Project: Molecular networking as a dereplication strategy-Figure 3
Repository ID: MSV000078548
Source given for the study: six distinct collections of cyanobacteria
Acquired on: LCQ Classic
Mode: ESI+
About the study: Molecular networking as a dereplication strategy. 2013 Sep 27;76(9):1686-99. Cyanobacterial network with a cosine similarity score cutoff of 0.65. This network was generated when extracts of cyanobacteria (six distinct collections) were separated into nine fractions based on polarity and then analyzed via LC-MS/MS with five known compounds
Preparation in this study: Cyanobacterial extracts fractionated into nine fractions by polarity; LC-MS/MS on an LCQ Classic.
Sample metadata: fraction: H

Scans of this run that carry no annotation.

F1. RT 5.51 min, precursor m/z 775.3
- 743.3 100
- 549.1 35
- 364.1 23
- 331.9 2

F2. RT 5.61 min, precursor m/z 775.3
- 743.3 100
- 549.0 37
- 364.0 27

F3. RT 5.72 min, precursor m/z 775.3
- 743.3 100
- 549.1 41
- 364.0 27
- 332.0 2

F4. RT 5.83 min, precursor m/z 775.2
- 743.3 100
- 549.0 41
- 364.0 27
- 332.0 2

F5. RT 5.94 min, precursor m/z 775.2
- 743.3 100
- 549.0 41
- 364.0 25
- 331.9 2

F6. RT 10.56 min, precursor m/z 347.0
- 315.0 100
- 160.9 16
- 255.0 16
- 282.9 12
- 226.9 10
- 147.0 9
- 221.1 7
- 296.8 7
- 241.0 6
- 154.9 5

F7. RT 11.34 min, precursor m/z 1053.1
- 1021.3 100
- 989.3 17
- 835.3 12
- 1009.1 10
- 553.0 10
- 921.4 7
- 625.1 6
- 499.5 6
- 953.2 5
- 909.1 4

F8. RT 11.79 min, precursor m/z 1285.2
- 1253.5 100
- 1200.6 51
- 1168.7 15
- 1140.2 9
- 850.2 4
- 787.1 4
- 943.3 3
- 1022.5 3
- 1150.5 2

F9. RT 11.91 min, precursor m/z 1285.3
- 1253.6 100
- 1200.4 34
- 1285.5 22
- 829.7 20
- 1181.4 11
- 423.7 9
- 828.1 4
- 1149.4 4
- 1005.4 4
- 1168.5 3

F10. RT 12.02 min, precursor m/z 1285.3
- 1253.5 100
- 1200.5 94
- 1285.4 60
- 1168.6 51
- 1266.8 22
- 424.1 12
- 1182.5 11
- 1199.7 9
- 1005.5 8
- 818.2 6

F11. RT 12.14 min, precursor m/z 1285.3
- 1200.6 100
- 1253.6 94
- 1285.4 56
- 1169.0 16
- 760.0 12
- 937.3 10
- 818.5 5

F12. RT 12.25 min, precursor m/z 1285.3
- 1200.5 100
- 1253.5 69
- 1230.5 15
- 1026.4 14
- 1168.4 4
- 1149.2 2
